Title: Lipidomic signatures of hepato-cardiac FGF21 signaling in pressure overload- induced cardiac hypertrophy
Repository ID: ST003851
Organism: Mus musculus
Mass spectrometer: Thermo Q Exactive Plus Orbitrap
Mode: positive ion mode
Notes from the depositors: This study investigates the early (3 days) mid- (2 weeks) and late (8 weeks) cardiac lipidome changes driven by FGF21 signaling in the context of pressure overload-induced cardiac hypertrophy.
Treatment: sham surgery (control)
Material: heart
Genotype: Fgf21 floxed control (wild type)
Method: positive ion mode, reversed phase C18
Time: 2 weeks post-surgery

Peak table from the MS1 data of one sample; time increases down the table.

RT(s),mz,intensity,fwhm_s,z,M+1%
988,792.553,1.3e5,12,-,-
990,942.826,1.0e6,9,1,74
990,1056.893,7.3e5,12,1,82
992,886.822,2.0e6,11,1,63
992,1050.940,1.7e6,11,1,68
992,1064.956,1.3e6,19,1,70
992,1076.957,1.2e6,9,1,71
992,1090.973,1.0e6,9,1,72
992,985.818,5.6e5,14,1,77
992,1011.834,4.8e5,9,-,-
992,458.420,9.0e4,150,-,-
994,988.869,2.0e6,6,-,-
994,1018.879,1.0e6,9,-,-
994,1103.977,2.7e5,15,-,-
994,346.258,1.0e5,151,-,-
996,448.290,2.5e5,220,-,-
996,446.275,1.3e5,154,-,-
996,386.290,1.2e5,152,-,-
996,436.291,1.2e5,145,-,-
996,394.352,1.0e5,150,-,-
996,167.107,9.0e4,146,-,-
999,605.550,2.0e6,6,-,-
999,982.854,1.7e6,6,1,66
999,935.803,1.4e6,9,1,71
999,961.818,1.4e6,9,1,78
999,946.855,1.2e6,6,-,-
999,936.894,1.1e6,9,1,58
999,972.870,1.1e6,6,-,-
999,603.534,1.1e6,9,-,-
999,577.519,1.0e6,9,1,46
999,1014.914,6.0e5,9,-,-
999,551.503,5.8e5,9,-,-
999,988.898,5.2e5,9,-,-
999,921.845,4.7e5,6,-,-
999,462.306,3.0e5,220,-,-
999,362.253,2.6e5,202,-,-
999,376.233,2.3e5,208,-,-
999,460.290,1.9e5,180,-,-
999,422.276,1.7e5,151,-,-
999,330.228,1.6e5,166,-,-
999,341.304,1.6e5,195,-,-
999,342.227,1.5e5,167,-,-
999,486.343,1.3e5,150,-,-
999,380.264,1.1e5,143,-,-
999,500.321,9.3e4,17,-,-
1001,912.837,1.9e6,9,1,67
1001,1052.956,1.3e6,11,1,77
1001,1066.972,1.0e6,13,1,71
1001,1102.973,4.1e5,15,-,-
1001,987.833,3.9e5,15,1,78
1001,1058.909,3.7e5,25,1,83
1001,1116.988,3.3e5,19,1,84
1001,1037.850,2.3e5,13,-,-
1001,460.327,2.2e5,182,-,-
1001,267.159,1.1e5,145,-,-
1001,193.122,9.8e4,147,-,-
1003,1050.941,1.6e6,11,-,-
1003,1022.909,1.1e6,9,1,73
1003,1076.957,8.9e5,11,-,-
1003,1091.977,5.5e5,9,1,91
1003,624.641,1.7e5,169,-,-
1003,652.672,1.4e5,150,-,-
1005,866.817,9.4e5,6,1,49
1005,1078.971,6.3e5,17,1,82
1007,565.555,6.2e5,15,-,-
1007,1104.989,3.0e5,20,1,79
1007,1013.849,2.3e5,9,-,-
1009,914.854,1.3e6,9,1,65
1009,990.885,8.3e5,9,1,77
1009,1034.946,4.1e5,11,-,-
1009,1048.962,3.4e5,11,-,-
1011,938.854,2.1e6,6,-,-
1011,1068.989,1.9e6,8,1,77
1011,959.863,1.8e6,6,1,44
1011,963.835,9.1e5,14,1,90
1011,937.820,7.4e5,7,-,-
1011,990.855,4.7e5,11,-,-
1011,962.889,2.3e5,8,-,-
1011,1034.884,1.4e5,17,-,-
1011,336.201,9.4e4,135,-,-
1011,452.322,7.5e4,130,-,-
1014,990.942,1.5e6,7,1,64
1014,922.881,1.1e6,7,-,-
1014,1060.926,7.3e5,8,1,74
1014,964.925,6.1e5,12,-,-
1015,966.883,1.5e6,8,1,63
1015,1008.930,3.5e5,7,1,69
1015,1050.977,2.6e5,7,-,-
1015,1095.002,2.5e5,21,1,70
1017,940.869,1.1e6,7,1,68
1017,1036.926,1.0e6,10,1,69
1017,1119.004,2.5e5,18,-,-
1017,1024.962,2.1e5,11,1,69
1017,1107.003,1.9e5,20,-,-
1018,1078.974,5.2e5,9,1,70
1018,1050.943,4.5e5,5,1,78
1019,998.911,1.2e6,7,1,76
1019,920.865,1.1e6,5,1,60
1020,916.870,1.7e6,6,1,68
1020,942.886,8.1e5,7,1,70
1020,894.849,4.2e5,7,1,67
1020,1000.964,3.5e5,5,-,-
1020,984.933,2.8e5,5,-,-
1020,619.603,2.4e5,9,-,-
1020,977.852,1.6e5,5,-,-
1020,1026.979,1.6e5,7,1,71
1022,890.855,1.7e6,6,1,64
1022,932.902,6.1e5,5,-,-
1022,593.588,3.8e5,7,-,-
1022,1018.917,3.7e5,8,-,-
1022,1121.020,1.8e5,13,-,-
1022,1108.009,1.4e5,9,-,-
1022,760.586,7.7e4,134,-,-
1024,992.901,9.6e5,6,1,73
1024,1062.978,1.5e5,4,-,-
1025,1030.972,2.0e6,7,1,65
1025,1056.989,1.9e6,8,1,64
1025,1071.005,1.5e6,8,1,77
1025,1054.974,1.1e6,6,1,79
1025,966.886,9.9e5,4,1,68
1025,1083.005,8.0e5,6,1,73
1025,1097.020,6.5e5,12,1,76
1025,991.867,4.8e5,8,1,79
1025,1017.883,2.2e5,5,-,-
1025,1036.962,2.1e5,6,-,-
1026,1044.989,1.5e6,8,1,77
1026,976.928,1.2e6,5,1,69
1026,1018.974,7.2e5,5,1,74
1026,965.851,4.4e5,5,1,78
1026,1020.933,2.1e5,8,-,-
1028,908.865,1.6e6,5,1,63
1028,986.889,5.8e5,8,-,-
1028,950.912,5.0e5,5,1,73
1028,992.958,3.3e5,5,-,-
1028,1039.945,2.8e5,10,-,-
1028,1109.021,1.0e5,24,-,-
1028,1123.037,8.4e4,7,-,-
1029,994.916,5.9e5,6,1,67
1029,1037.966,1.5e5,6,-,-
1030,968.901,5.1e5,4,1,66
1030,1104.991,1.1e5,5,-,-
1030,1052.993,9.0e4,9,-,-
1030,860.844,2.4e5,5,1,61
1030,886.859,1.6e5,4,1,57
1030,1108.010,8.9e4,6,-,-
1030,902.891,8.0e4,3,-,-
1031,1026.943,2.8e5,5,-,-
1031,834.828,2.4e5,8,1,66
1032,974.912,1.1e6,7,1,70
1032,1127.063,4.3e5,7,1,88
1032,645.619,1.4e5,4,-,-
1033,918.886,9.2e5,6,1,62
1033,1000.927,8.7e5,8,1,72
1033,948.896,5.9e5,5,1,60
1033,970.917,4.3e5,5,1,69
1033,960.933,3.1e5,6,1,69
1033,1002.979,1.9e5,6,1,76
1033,364.232,1.1e5,159,-,-
1033,923.841,1.0e5,4,-,-
1034,944.901,8.8e5,4,1,68
1034,892.870,7.8e5,4,1,66
1034,934.917,3.6e5,4,1,62
1034,619.603,3.6e5,5,-,-
1034,986.949,3.1e5,4,1,77
1034,962.947,2.5e5,4,1,58
1034,922.881,2.4e5,7,1,60
1034,1014.978,2.1e5,4,-,-
1034,976.963,2.0e5,4,-,-
1034,1028.995,1.9e5,4,1,70
1035,593.587,4.0e5,4,-,-
1035,848.844,8.4e4,4,-,-
1036,1020.933,2.7e5,4,-,-
1037,1056.991,8.7e5,7,1,74
1037,1085.021,5.3e5,7,1,79
1037,1099.037,4.9e5,8,1,80
1037,1019.899,1.7e5,6,1,71
1037,1125.053,1.3e5,5,1,88
1037,1111.038,1.2e5,4,-,-
1038,1030.975,1.3e6,5,1,73
1038,1059.004,7.5e5,6,1,72
1038,1073.021,7.1e5,5,1,71
1038,1040.959,6.3e5,5,1,75
1038,993.883,2.5e5,5,1,65
1038,1084.010,1.8e5,4,-,-
1040,962.912,1.6e6,4,1,70
1040,1004.959,6.3e5,4,1,66
1040,1047.006,3.8e5,5,1,71
1040,1208.163,1.1e5,4,-,-
1040,936.896,4.6e5,4,1,70
1040,978.944,2.0e5,4,-,-
1040,1067.977,1.2e5,8,-,-
1040,1020.991,1.2e5,6,-,-
1042,862.859,3.2e5,7,1,59
1042,1022.948,1.8e5,4,-,-
1043,996.933,1.7e5,4,-,-
1043,888.875,1.3e5,6,1,62
1044,1002.943,5.1e5,6,1,65
1045,998.947,1.2e5,4,-,-
1046,946.917,5.0e5,6,1,69
1046,1028.959,3.1e5,8,1,65
1046,976.927,2.8e5,4,1,82
1046,988.964,2.1e5,4,1,80
1046,1209.105,1.8e5,3,1,101
1046,1016.994,1.4e5,3,1,80
1046,1031.010,1.3e5,4,1,69
1046,1014.980,1.1e5,3,1,71
1046,619.603,1.0e5,3,-,-
1046,1080.990,9.2e4,3,-,-
1047,920.901,4.8e5,4,1,64
1047,972.932,3.3e5,4,1,74
1047,962.948,1.7e5,4,1,73
1047,950.912,1.4e5,6,1,77
1048,1113.053,1.8e5,8,1,78
1049,1042.974,7.6e5,6,1,68
1049,1085.022,2.2e5,8,1,84
1049,1127.068,1.5e5,6,1,77
1049,1210.178,1.2e5,6,1,78
1049,876.875,7.8e4,5,-,-
1049,1224.194,7.4e4,4,-,-
1050,1016.958,1.2e6,5,1,71
1050,1059.006,4.4e5,5,1,80
1050,1087.037,2.8e5,6,1,76
1050,1101.053,2.8e5,5,1,81
1050,1068.990,1.7e5,5,1,83
1050,1236.194,1.1e5,3,1,92
1050,1021.914,8.2e4,3,-,-
1050,1250.209,7.8e4,4,1,91
1051,990.943,6.1e5,4,1,62
1051,1032.991,2.4e5,4,1,73
1051,1075.037,1.5e5,3,1,68
1052,1095.006,2.8e5,4,1,67
1052,1062.025,1.2e5,3,-,-
1053,964.927,1.7e5,5,1,72
1054,890.891,6.3e5,5,1,66
1055,1171.038,2.9e5,3,1,103
1055,1121.022,1.0e5,4,1,80
1056,1030.975,2.1e5,5,1,77
1057,974.948,1.9e5,6,1,66
1057,1056.990,1.2e5,5,1,72
1057,1004.959,1.2e5,5,1,82
1058,1109.022,1.9e5,4,1,93
1059,1173.053,2.2e5,4,1,80
1059,948.933,2.1e5,4,1,52
1059,1000.964,7.9e4,4,-,-
1060,1277.166,8.3e5,3,1,95
1060,1238.210,1.0e5,4,1,92
1060,676.672,7.7e4,125,-,-
1061,434.311,2.2e5,206,-,-
1061,458.311,1.5e5,170,-,-
1061,1147.037,1.3e5,8,1,91
1062,1044.989,8.4e5,4,1,65
1062,388.269,3.6e5,186,1,25
1062,446.311,3.5e5,173,-,-
1062,432.295,3.1e5,218,-,-
1062,420.295,2.3e5,183,-,-
1062,376.269,2.2e5,170,-,-
1062,778.590,2.1e5,6,1,52
1062,1115.068,2.1e5,4,1,68
1062,372.274,1.7e5,165,-,-
1062,1087.037,1.6e5,4,1,71
1062,408.295,1.4e5,167,-,-
1062,1129.083,1.3e5,7,1,84
1062,458.348,1.3e5,165,-,-
1062,472.327,1.3e5,151,-,-
1062,414.285,1.2e5,159,-,-
1062,444.332,1.1e5,136,-,-
1062,372.347,9.9e4,140,-,-
1062,250.144,8.3e4,131,-,-
1062,1290.198,7.7e4,4,-,-
1063,1097.021,4.9e5,5,1,83
1063,1071.005,4.2e5,6,1,67
1063,1018.974,3.7e5,4,1,79
1063,1141.084,1.1e5,7,-,-
1063,490.301,9.7e4,141,-,-
1063,1181.115,8.2e4,8,-,-
1063,318.227,8.2e4,123,-,-
1063,1113.052,8.2e4,9,1,75
1063,1155.100,8.2e4,7,-,-
1063,1123.037,1.5e6,4,1,74
1063,1193.115,3.8e5,4,1,91
1063,1167.095,1.8e5,5,1,71
1065,1149.053,1.8e5,5,1,80
1067,1111.037,1.7e5,3,1,81
1068,1175.068,1.4e5,7,1,82
1068,1085.022,1.1e5,4,-,-
1068,736.543,8.2e4,136,-,-
1069,1138.057,1.6e5,3,-,-
1073,1345.229,2.8e5,4,1,108
1073,1073.022,1.9e5,6,1,84
1073,209.117,7.9e4,124,-,-
1073,1125.053,1.5e6,4,1,81
1073,1099.037,5.4e5,4,1,81
1073,1195.129,4.2e5,4,1,80
1073,1167.100,3.6e5,4,1,87
1073,1209.146,2.9e5,4,1,90
1073,1141.083,1.4e5,6,-,-
1073,1183.131,1.3e5,4,-,-
1073,786.701,9.2e4,136,-,-
1073,433.299,8.1e4,118,-,-
1074,1151.068,1.5e6,4,1,87
1074,1221.146,4.0e5,4,1,90
1074,1193.116,3.6e5,4,1,86
1074,1235.162,2.9e5,4,-,-
1074,416.300,2.2e5,212,-,-
1074,1201.084,2.1e5,8,1,102
1074,344.243,2.1e5,171,-,-
1074,304.212,7.7e4,130,-,-
1076,1177.084,1.5e5,6,1,96
1076,428.337,8.0e4,123,-,-
1077,722.528,2.8e5,163,-,-
1078,1139.069,2.0e5,5,1,88
1078,1203.098,1.5e5,7,1,89
1078,1113.053,9.8e4,5,1,86
1079,1291.183,5.4e5,4,1,97
1080,1165.084,8.8e4,3,-,-
1083,1153.084,1.1e6,5,1,81
1083,1127.069,5.2e5,5,1,82
1083,1195.132,3.7e5,5,1,88
1083,1237.178,2.6e5,5,1,87
1083,1223.162,2.6e5,5,1,81
1083,1169.116,2.0e5,5,1,77
1083,1101.053,1.9e5,4,1,85
1084,1211.162,1.2e5,6,1,81
1084,1229.115,8.8e4,9,1,89
1084,441.362,8.4e4,122,-,-
1085,1179.100,3.8e5,5,1,84
1086,1399.313,4.2e5,4,1,110
1086,1205.115,8.4e4,5,-,-
1088,1167.100,1.1e5,4,-,-
1088,1141.085,1.0e5,4,1,80
1091,1359.246,2.4e5,4,1,119
1092,1155.100,4.4e5,4,1,78
1092,1129.084,1.9e5,4,1,85
1092,1197.148,1.6e5,4,1,71
1092,1239.194,9.7e4,4,1,86
1093,1181.116,5.4e5,4,1,83
1093,1223.163,1.7e5,4,1,97
1093,1251.193,1.4e5,4,1,74
1094,1207.131,1.5e5,4,1,86
1096,1169.116,7.7e4,3,-,-
1097,227.200,7.6e4,123,-,-
1098,450.358,1.1e5,135,-,-
1099,766.581,2.2e5,168,-,-
1100,1183.132,2.8e5,4,1,82
1100,543.456,9.5e4,97,1,53
1101,1209.147,2.3e5,5,1,87
1101,1157.116,1.3e5,4,1,73
1101,1253.208,8.1e4,4,-,-
1104,400.342,8.1e4,115,-,-
1105,400.269,1.6e5,183,-,-
1106,419.283,7.9e4,109,-,-
1106,348.201,7.5e4,127,-,-
1107,486.306,7.4e4,106,-,-
1109,1211.162,1.4e5,5,1,81
1109,723.531,1.3e5,156,-,-
1109,517.336,8.4e4,108,-,-
1109,260.149,7.7e4,119,-,-
1109,540.535,7.5e4,107,-,-
1110,1237.178,9.7e4,3,1,89
1110,187.144,7.6e4,127,-,-
1110,384.274,9.4e4,137,-,-
1112,546.364,1.1e5,135,-,-
1112,479.393,9.7e4,135,-,-
1112,384.347,7.9e4,122,-,-
1112,658.511,7.6e4,122,-,-
1113,515.424,9.1e5,122,-,-
1113,765.578,8.5e5,156,-,-
1113,424.487,6.0e5,212,-,-
1113,440.358,3.5e5,329,-,-
1113,516.332,2.5e5,156,-,-
1113,500.371,2.0e5,168,-,-
1113,169.086,2.0e5,203,-,-
1113,526.293,1.8e5,6,-,-
1113,617.467,1.0e5,130,-,-
1113,432.332,1.0e5,148,-,-
1113,374.290,9.1e4,136,-,-
1114,252.228,2.5e5,113,-,-
1114,556.442,1.1e5,140,-,-
1114,400.306,8.6e4,136,-,-
1115,530.443,1.5e5,109,-,-
1116,534.364,1.1e5,142,-,-
1116,1239.194,7.8e4,3,1,95
1117,390.285,2.3e5,220,-,-
1117,520.348,1.6e5,181,-,-
1117,540.447,1.1e5,151,-,-
1117,665.460,7.5e4,111,-,-
1118,529.440,4.2e5,122,-,-
1118,468.390,1.3e5,153,-,-
1118,792.570,8.3e4,113,-,-
1118,455.388,8.0e4,80,-,-
1118,236.164,7.5e4,128,-,-
1119,751.562,1.2e6,172,-,-
1119,501.409,1.0e6,122,-,-
1119,576.375,9.3e4,122,-,-
1119,678.479,8.9e4,121,-,-
1120,764.575,1.6e6,157,-,-
1120,487.393,7.6e5,122,-,-
1120,528.411,3.8e5,189,-,-
1120,516.428,3.0e5,124,-,-
1120,660.490,2.6e5,175,-,-
